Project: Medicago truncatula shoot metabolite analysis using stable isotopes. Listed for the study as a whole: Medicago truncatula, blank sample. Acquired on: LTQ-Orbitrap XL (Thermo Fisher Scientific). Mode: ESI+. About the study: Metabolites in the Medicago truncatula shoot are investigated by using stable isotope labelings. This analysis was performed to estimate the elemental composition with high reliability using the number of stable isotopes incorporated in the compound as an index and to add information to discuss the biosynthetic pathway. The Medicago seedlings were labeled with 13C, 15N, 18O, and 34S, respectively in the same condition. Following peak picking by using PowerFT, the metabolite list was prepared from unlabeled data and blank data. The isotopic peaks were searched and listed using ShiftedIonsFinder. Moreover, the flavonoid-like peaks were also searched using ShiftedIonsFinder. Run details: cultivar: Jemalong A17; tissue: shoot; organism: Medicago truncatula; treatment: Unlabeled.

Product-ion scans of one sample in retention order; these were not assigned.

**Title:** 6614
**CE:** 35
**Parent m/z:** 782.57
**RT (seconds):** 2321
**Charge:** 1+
(722.45,100)
(723.55,40)
(598.60,15)
(721.71,15)
(502.15,6)
(502.81,5)
(520.46,5)
(599.60,4)
$$$$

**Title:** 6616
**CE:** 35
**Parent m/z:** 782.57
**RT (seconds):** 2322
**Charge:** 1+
(724.55,100)
(723.51,56)
(716.03,54)
(520.42,36)
(748.13,35)
(502.67,34)
(698.80,30)
(611.67,25)
(503.68,25)
(621.56,23)
(671.76,20)
(600.43,18)
(558.63,18)
(747.00,18)
(609.57,18)
(591.50,17)
(489.13,14)
(283.39,14)
$$$$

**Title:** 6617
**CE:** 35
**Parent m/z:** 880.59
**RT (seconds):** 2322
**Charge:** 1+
(575.46,100)
$$$$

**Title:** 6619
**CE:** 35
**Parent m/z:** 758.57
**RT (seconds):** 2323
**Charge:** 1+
(599.54,100)
(600.51,44)
(601.52,9)
(711.29,6)
(712.37,4)
$$$$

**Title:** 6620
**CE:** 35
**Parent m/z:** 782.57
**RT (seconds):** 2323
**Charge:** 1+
(722.46,100)
(723.51,36)
(721.72,20)
(598.55,12)
(502.57,11)
(520.55,9)
(599.70,7)
(735.95,5)
$$$$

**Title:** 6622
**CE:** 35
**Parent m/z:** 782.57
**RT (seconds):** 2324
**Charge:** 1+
(503.52,100)
(724.46,97)
(502.55,91)
(723.47,85)
(765.61,77)
(521.56,47)
(702.45,45)
(698.28,44)
(611.70,42)
(379.56,33)
(722.28,32)
(621.55,32)
(600.57,29)
(679.39,29)
(595.54,24)
(551.29,24)
(493.27,20)
(239.51,20)
$$$$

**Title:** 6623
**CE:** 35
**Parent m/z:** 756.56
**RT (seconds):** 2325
(599.44,100)
$$$$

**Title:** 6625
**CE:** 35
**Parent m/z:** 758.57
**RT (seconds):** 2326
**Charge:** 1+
(599.48,100)
(600.55,39)
(601.64,10)
(713.30,4)
(496.48,4)
$$$$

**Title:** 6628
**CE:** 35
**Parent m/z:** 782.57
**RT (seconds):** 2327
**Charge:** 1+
(724.20,100)
(520.45,53)
(698.73,46)
(577.48,42)
(616.76,40)
(503.40,38)
(695.84,36)
(601.08,35)
(502.38,33)
(521.60,32)
(765.61,32)
(608.54,31)
(446.95,29)
(739.34,29)
(522.68,27)
(727.50,26)
(590.61,24)
(284.75,23)
$$$$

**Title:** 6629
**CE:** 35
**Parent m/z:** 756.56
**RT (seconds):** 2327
(599.47,100)
$$$$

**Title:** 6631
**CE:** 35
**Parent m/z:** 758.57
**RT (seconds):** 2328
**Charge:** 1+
(599.49,100)
(600.56,44)
(601.59,11)
(712.23,4)
(711.31,3)
$$$$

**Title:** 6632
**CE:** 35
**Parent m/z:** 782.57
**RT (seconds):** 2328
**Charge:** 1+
(722.35,100)
(723.52,36)
(598.58,13)
(599.59,8)
(502.55,8)
(597.68,6)
(520.52,4)
(471.41,4)
(565.28,4)
(735.58,3)
$$$$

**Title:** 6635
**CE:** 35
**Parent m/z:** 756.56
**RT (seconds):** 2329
(599.56,100)
(598.96,32)
$$$$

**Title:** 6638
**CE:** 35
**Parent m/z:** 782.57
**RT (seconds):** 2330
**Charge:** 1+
(722.62,100)
(721.95,40)
(723.52,38)
(598.43,21)
(502.55,10)
(520.56,9)
(599.56,5)
$$$$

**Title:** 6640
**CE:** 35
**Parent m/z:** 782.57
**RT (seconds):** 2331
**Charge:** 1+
(724.46,100)
(502.28,93)
(738.54,77)
(528.44,76)
(765.37,74)
(611.67,64)
(723.39,63)
(521.46,49)
(584.99,44)
(566.73,40)
(520.42,39)
(697.68,39)
(600.68,39)
(640.82,37)
(471.18,33)
(736.57,32)
(625.44,29)
(397.60,29)
$$$$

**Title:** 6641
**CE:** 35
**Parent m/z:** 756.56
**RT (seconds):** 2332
(599.44,100)
$$$$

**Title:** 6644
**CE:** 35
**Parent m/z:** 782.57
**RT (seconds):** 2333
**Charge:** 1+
(722.45,100)
(723.49,56)
(502.54,13)
(721.45,11)
(520.52,11)
(598.53,11)
(599.56,9)
(764.51,5)
(597.59,4)
(736.53,4)
(584.89,3)
$$$$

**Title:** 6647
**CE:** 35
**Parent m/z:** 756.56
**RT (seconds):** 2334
(599.41,100)
(711.25,3)
$$$$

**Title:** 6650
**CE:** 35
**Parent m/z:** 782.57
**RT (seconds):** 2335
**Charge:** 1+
(722.38,100)
(723.50,38)
(598.50,13)
(502.38,10)
(721.63,9)
(599.60,9)
(597.69,5)
(737.36,4)
(520.35,3)
$$$$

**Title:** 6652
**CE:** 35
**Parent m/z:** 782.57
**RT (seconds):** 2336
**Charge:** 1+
(724.04,100)
(503.45,92)
(502.54,83)
(724.78,62)
(521.61,57)
(698.55,37)
(720.96,30)
(685.66,23)
(639.21,22)
(611.65,17)
(558.43,16)
(467.47,16)
(737.90,16)
(651.43,15)
(576.77,15)
(513.14,15)
(653.85,14)
(671.53,14)
$$$$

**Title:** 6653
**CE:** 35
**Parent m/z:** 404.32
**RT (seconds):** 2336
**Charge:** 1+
(341.26,100)
(359.06,25)
(323.20,5)
$$$$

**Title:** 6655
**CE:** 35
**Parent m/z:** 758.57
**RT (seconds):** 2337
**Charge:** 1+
(599.46,100)
(600.52,51)
(601.62,12)
(711.34,6)
(713.33,4)
(695.38,4)
(615.59,4)
(496.52,3)
$$$$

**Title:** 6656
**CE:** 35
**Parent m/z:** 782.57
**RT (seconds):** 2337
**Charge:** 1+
(722.41,100)
(723.39,34)
(721.70,17)
(598.49,11)
(502.36,11)
(599.63,8)
(585.35,7)
(520.52,6)
(597.70,4)
(735.47,4)
(576.72,3)
$$$$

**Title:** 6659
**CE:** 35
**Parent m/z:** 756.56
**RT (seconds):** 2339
(599.43,100)
$$$$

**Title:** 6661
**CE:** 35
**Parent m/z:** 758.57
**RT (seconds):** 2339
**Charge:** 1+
(599.53,100)
(600.53,38)
(601.46,9)
(711.19,7)
(713.20,5)
(712.36,3)
$$$$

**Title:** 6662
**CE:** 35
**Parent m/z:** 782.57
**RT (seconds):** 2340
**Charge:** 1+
(722.40,100)
(723.46,25)
(598.59,15)
(502.51,9)
(520.56,6)
(721.26,5)
(736.71,3)
$$$$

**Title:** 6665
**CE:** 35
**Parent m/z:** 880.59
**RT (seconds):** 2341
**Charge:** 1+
(575.44,100)
(287.07,3)
$$$$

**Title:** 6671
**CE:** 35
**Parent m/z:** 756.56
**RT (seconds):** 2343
(599.46,100)
$$$$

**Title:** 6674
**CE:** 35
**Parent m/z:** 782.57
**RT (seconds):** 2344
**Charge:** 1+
(722.48,100)
(721.80,50)
(723.58,45)
(598.49,22)
(502.55,16)
(520.41,14)
(599.56,8)
(584.90,7)
(736.02,5)
(564.51,4)
(737.33,4)
(489.35,4)
(479.51,3)
$$$$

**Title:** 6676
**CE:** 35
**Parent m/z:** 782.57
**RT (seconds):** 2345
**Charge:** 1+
(724.56,100)
(503.51,57)
(723.48,50)
(584.36,34)
(521.52,33)
(765.18,28)
(685.61,23)
(520.49,22)
(695.68,21)
(577.52,21)
(607.52,20)
(287.20,20)
(619.63,20)
(657.82,18)
(651.23,17)
(697.45,17)
(698.40,16)
(523.72,16)
$$$$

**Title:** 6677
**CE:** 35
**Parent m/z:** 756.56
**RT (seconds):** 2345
(599.52,100)
(598.91,19)
$$$$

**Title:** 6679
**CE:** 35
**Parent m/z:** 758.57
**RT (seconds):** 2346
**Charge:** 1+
(599.54,100)
(600.53,42)
(601.51,9)
(712.32,4)
(711.18,3)
(713.32,3)
$$$$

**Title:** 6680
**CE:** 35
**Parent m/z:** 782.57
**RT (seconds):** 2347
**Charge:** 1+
(722.47,100)
(723.56,28)
(598.57,15)
(721.27,11)
(502.53,10)
(597.91,6)
(520.51,6)
(599.62,6)
(696.96,4)
(585.60,4)
$$$$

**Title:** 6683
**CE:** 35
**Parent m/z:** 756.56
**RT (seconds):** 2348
(599.46,100)
$$$$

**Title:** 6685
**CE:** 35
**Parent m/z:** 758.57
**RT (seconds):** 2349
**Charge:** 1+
(599.49,100)
(600.60,52)
(601.56,11)
(502.49,4)
(711.20,4)
(712.63,3)
(615.63,3)
$$$$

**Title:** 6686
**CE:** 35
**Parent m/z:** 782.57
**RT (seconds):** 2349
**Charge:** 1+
(722.45,100)
(723.47,38)
(721.73,31)
(598.51,15)
(502.50,13)
(599.50,8)
(520.23,4)
$$$$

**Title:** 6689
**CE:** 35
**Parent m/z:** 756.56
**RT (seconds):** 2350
(599.53,100)
$$$$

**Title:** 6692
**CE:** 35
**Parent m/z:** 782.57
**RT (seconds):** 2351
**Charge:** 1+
(722.48,100)
(723.47,46)
(721.80,22)
(598.59,17)
(520.55,15)
(502.57,13)
(599.57,8)
(597.69,5)
(718.03,4)
$$$$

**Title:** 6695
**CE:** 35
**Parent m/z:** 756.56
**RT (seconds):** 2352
(599.44,100)
$$$$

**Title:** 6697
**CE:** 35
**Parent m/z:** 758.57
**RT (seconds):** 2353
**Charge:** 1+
(599.51,100)
(600.55,48)
(601.56,12)
(711.33,7)
(712.32,6)
$$$$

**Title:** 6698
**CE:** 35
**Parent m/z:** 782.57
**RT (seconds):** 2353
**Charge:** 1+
(722.36,100)
(723.50,21)
(520.28,13)
(502.45,10)
(598.56,9)
(599.59,6)
(736.61,4)
$$$$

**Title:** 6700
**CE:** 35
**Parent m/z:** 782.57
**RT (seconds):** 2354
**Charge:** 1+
(724.24,100)
(723.43,95)
(502.40,60)
(503.53,44)
(765.30,29)
(520.35,25)
(683.81,20)
(521.29,20)
(648.42,17)
(685.61,17)
(610.47,16)
(698.64,16)
(611.48,15)
(600.00,15)
(576.17,15)
(598.71,14)
(595.78,13)
(523.06,13)
$$$$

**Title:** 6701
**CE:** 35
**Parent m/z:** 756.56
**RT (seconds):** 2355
(599.47,100)
$$$$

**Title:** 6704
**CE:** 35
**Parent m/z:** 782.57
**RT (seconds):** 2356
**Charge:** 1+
(722.25,100)
(723.42,57)
(598.58,24)
(502.52,13)
(520.43,11)
(696.94,6)
(597.60,6)
(764.69,6)
(599.51,5)
(726.41,5)
(713.87,4)
$$$$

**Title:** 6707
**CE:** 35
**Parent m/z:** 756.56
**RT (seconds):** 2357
(599.44,100)
$$$$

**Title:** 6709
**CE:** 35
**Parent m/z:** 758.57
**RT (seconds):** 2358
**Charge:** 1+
(599.52,100)
(600.55,42)
(601.56,9)
(502.43,4)
(615.58,3)
(711.14,3)
$$$$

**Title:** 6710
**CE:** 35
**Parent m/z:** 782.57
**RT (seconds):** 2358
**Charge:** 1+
(722.44,100)
(723.58,36)
(598.61,15)
(721.37,10)
(502.43,9)
(599.71,7)
(597.42,3)
$$$$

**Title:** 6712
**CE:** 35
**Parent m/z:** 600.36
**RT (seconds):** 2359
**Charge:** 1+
(325.07,100)
(507.47,88)
(581.48,39)
(508.54,35)
(512.22,25)
(324.33,22)
(582.50,21)
(262.23,19)
(221.02,17)
(280.06,16)
(563.41,14)
(441.35,10)
(382.17,10)
(206.03,9)
(368.21,8)
(249.20,5)
(247.09,5)
(401.34,5)
$$$$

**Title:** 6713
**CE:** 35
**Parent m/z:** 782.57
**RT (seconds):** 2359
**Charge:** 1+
(723.40,100)
(724.58,95)
(503.48,84)
(521.53,55)
(765.39,42)
(586.68,39)
(671.64,38)
(567.42,35)
(600.87,32)
(611.38,27)
(558.55,22)
(731.74,22)
(551.14,21)
(502.32,20)
(637.19,18)
(598.57,16)
(317.26,16)
(437.28,15)
$$$$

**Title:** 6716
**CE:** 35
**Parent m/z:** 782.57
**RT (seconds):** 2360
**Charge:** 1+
(722.48,100)
(723.45,42)
(598.52,18)
(502.38,10)
(520.42,9)
(721.43,9)
(599.60,8)
(500.33,3)
$$$$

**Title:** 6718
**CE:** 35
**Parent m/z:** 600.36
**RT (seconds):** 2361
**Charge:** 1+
(324.98,100)
(507.38,83)
(508.45,37)
(512.16,27)
(581.44,27)
(262.01,26)
(280.00,22)
(324.28,21)
(582.41,20)
(221.17,11)
(368.15,8)
(337.16,7)
(563.44,7)
(205.98,7)
(441.40,6)
(382.34,6)
(249.19,6)
(554.22,6)
$$$$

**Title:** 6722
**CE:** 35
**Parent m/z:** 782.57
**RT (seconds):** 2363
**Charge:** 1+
(722.37,100)
(723.44,36)
(598.45,15)
(520.45,10)
(502.57,9)
(599.57,7)
(764.68,4)
(585.91,3)
(736.13,3)
$$$$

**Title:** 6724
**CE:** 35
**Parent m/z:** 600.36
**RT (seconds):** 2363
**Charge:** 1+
(325.11,100)
(507.45,85)
(508.61,43)
(581.38,35)
(582.42,20)
(221.07,20)
(324.39,19)
(262.16,17)
(512.08,14)
(263.26,12)
(206.09,11)
(563.47,11)
(319.29,10)
(415.09,9)
(368.11,8)
(205.34,7)
(525.59,7)
(299.01,6)
$$$$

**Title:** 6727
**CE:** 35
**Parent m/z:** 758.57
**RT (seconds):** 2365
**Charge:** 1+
(599.47,100)
(600.51,45)
(601.54,10)
(711.26,5)
(502.51,3)
$$$$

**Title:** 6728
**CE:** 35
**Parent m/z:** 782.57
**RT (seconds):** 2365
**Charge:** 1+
(722.47,100)
(723.43,33)
(721.51,16)
(598.80,10)
(502.49,10)
(520.42,7)
(599.56,5)
$$$$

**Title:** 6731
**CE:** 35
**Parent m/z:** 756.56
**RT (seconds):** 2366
(599.45,100)
$$$$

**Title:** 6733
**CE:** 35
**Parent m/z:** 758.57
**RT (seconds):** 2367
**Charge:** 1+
(599.50,100)
(600.48,43)
(601.55,11)
(695.28,3)
$$$$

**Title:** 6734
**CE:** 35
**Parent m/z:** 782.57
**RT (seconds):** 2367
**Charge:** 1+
(722.49,100)
(723.51,40)
(502.43,17)
(598.61,15)
(721.31,15)
(764.28,9)
(520.39,7)
(599.64,7)
(597.84,3)
(695.70,3)
(607.61,3)
$$$$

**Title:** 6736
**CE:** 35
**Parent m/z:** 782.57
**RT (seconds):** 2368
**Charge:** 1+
(724.63,100)
(765.40,60)
(520.26,47)
(503.44,46)
(649.58,46)
(723.32,41)
(621.48,36)
(598.78,34)
(586.66,31)
(347.21,27)
(505.71,27)
(502.29,26)
(521.50,25)
(660.61,25)
(709.44,24)
(527.45,22)
(263.47,21)
(698.43,21)
$$$$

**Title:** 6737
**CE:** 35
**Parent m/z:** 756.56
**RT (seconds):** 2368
(599.50,100)
(598.90,11)
$$$$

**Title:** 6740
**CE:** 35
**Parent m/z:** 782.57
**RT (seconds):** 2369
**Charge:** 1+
(722.47,100)
(723.47,29)
(721.61,15)
(598.56,13)
(502.54,12)
(599.73,5)
(520.51,5)
$$$$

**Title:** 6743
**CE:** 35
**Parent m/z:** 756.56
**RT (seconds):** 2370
(599.50,100)
(598.82,11)
(711.40,3)
$$$$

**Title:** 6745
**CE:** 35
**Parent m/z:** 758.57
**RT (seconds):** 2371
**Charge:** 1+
(599.49,100)
(600.54,48)
(601.50,12)
(713.24,5)
(502.28,4)
(711.48,3)
$$$$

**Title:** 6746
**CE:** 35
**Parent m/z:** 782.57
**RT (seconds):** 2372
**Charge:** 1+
(722.44,100)
(723.48,34)
(598.64,13)
(502.38,12)
(721.61,12)
(520.45,6)
(599.56,4)
(763.56,4)
$$$$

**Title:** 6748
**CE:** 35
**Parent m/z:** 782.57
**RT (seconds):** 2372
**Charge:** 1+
(724.46,100)
(685.69,65)
(723.52,56)
(600.59,43)
(503.62,42)
(502.43,36)
(521.54,36)
(671.64,33)
(765.26,29)
(621.51,28)
(563.80,22)
(768.58,17)
(611.55,16)
(623.34,16)
(586.87,14)
(505.66,14)
(603.50,13)
(739.84,13)
$$$$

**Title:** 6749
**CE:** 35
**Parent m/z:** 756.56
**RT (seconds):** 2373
(599.40,100)
$$$$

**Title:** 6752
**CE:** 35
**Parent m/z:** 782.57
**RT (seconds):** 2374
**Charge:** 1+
(722.44,100)
(723.57,23)
(721.56,19)
(598.57,9)
(502.44,7)
(599.49,3)
$$$$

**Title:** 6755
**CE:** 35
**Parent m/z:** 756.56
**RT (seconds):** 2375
(599.56,100)
(598.90,14)
$$$$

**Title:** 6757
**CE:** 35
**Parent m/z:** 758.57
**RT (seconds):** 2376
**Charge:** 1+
(599.54,100)
(600.55,37)
(601.50,11)
(711.12,11)
(713.24,3)
(712.16,3)
$$$$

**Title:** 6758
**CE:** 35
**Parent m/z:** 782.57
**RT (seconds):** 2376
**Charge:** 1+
(722.51,100)
(723.46,27)
(598.50,21)
(721.56,12)
(502.53,10)
(520.31,5)
(599.53,4)
$$$$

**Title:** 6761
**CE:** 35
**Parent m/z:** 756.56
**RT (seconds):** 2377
(599.45,100)
$$$$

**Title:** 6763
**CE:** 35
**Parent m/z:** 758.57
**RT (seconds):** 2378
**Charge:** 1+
(599.52,100)
(600.54,36)
(601.50,9)
(713.15,4)
(711.25,3)
$$$$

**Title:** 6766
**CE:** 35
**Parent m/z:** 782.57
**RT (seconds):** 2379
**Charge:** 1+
(671.71,100)
(723.30,79)
(724.73,75)
(502.58,74)
(723.99,63)
(520.71,62)
(765.47,57)
(611.75,56)
(685.61,46)
(750.95,45)
(737.57,40)
(639.81,40)
(527.14,37)
(755.82,36)
(453.68,35)
(503.70,35)
(600.34,35)
(720.34,34)
$$$$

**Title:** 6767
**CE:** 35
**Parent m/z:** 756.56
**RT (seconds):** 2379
(599.65,100)
(599.00,26)
(711.37,3)
$$$$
